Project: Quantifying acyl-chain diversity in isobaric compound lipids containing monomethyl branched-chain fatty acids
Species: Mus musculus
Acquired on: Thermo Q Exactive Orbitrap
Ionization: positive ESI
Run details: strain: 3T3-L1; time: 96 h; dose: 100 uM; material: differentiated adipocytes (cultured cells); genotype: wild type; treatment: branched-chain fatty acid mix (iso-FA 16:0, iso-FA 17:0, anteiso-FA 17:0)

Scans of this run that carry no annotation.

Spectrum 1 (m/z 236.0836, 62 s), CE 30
TOP	236.0824
MID	90.9762
LOW	159.5881 151.5440 77.6783 82.6655 121.4510 66.2044 104.8277

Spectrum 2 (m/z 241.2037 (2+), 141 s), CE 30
TOP	58.0653 342.2637
HIGH	123.1167
MID	241.2029 81.0695 343.2665 140.1430 84.0810
LOW	102.1277

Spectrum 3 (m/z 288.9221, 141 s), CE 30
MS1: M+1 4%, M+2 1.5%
TOP	90.9763
MID	220.9344

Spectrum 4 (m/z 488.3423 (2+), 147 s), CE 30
TOP	89.0596 133.0860
HIGH	103.0750 147.1019
MID	87.0440 101.0599 216.9228 226.9520 177.1123 90.9766 158.9648 191.1267 205.1431 335.1451 833.9464 549.8891 92.0091 471.3188 515.4002 449.6597 121.1490 293.6025 166.8233 77.3557 70.0219

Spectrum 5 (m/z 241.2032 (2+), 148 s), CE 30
TOP	58.0652 342.2627
HIGH	241.2036 123.1165
MID	81.0698 343.2657 140.1429 84.0805

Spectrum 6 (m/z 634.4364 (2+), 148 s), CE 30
TOP	89.0594
HIGH	133.0851 226.9505 147.1011 103.0749
MID	177.1122 92.0101 158.9639 1207.3384 90.9766 1200.9097 101.0589 587.4004 290.7839 227.7672 161.1171 325.4674 233.0757 91.7653

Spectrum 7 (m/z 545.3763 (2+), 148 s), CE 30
TOP	89.0594
HIGH	133.0858
MID	147.1010 87.0438 103.0752 101.0591 532.0931 508.6780 191.1273 179.9551 75.7548 103.1601 106.7899 104.4451

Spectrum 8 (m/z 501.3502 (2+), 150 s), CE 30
TOP	89.0595 133.0855
HIGH	103.0754 87.0439
MID	147.1018 183.1331 191.1288 849.4466 101.0597 355.7824 853.6562 465.2740 73.0287 241.3443 77.4011 124.7187 79.3897

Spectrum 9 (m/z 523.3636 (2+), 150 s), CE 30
TOP	89.0595 133.0865
HIGH	147.1012
MID	87.0439 103.0753 891.9651 309.0722 273.8294 92.0096 144.5723 295.8456 153.2063 355.7407 86.4748 97.1955 187.4574 89.3367

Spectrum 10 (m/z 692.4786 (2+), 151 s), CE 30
TOP	133.0857
HIGH	226.9508 216.9227 147.1011 158.9632 177.1110
MID	103.0753 674.7377 352.8978 672.1948 369.0360 215.4337 125.8550 105.0624 185.8589

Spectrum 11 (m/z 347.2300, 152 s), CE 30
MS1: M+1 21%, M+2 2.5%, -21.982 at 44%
TOP	347.2336
LOW	201.8180 330.0995 70.9818 90.9765

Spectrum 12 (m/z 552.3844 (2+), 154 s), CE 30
TOP	89.0595
HIGH	133.0853 147.1016 103.0753
MID	87.0442 92.0111 101.0593 191.1274 1093.6245 177.1122 303.2751 355.9961 127.8754 107.0773 84.3916 90.6923 145.3585 88.9599 92.0058 300.5455
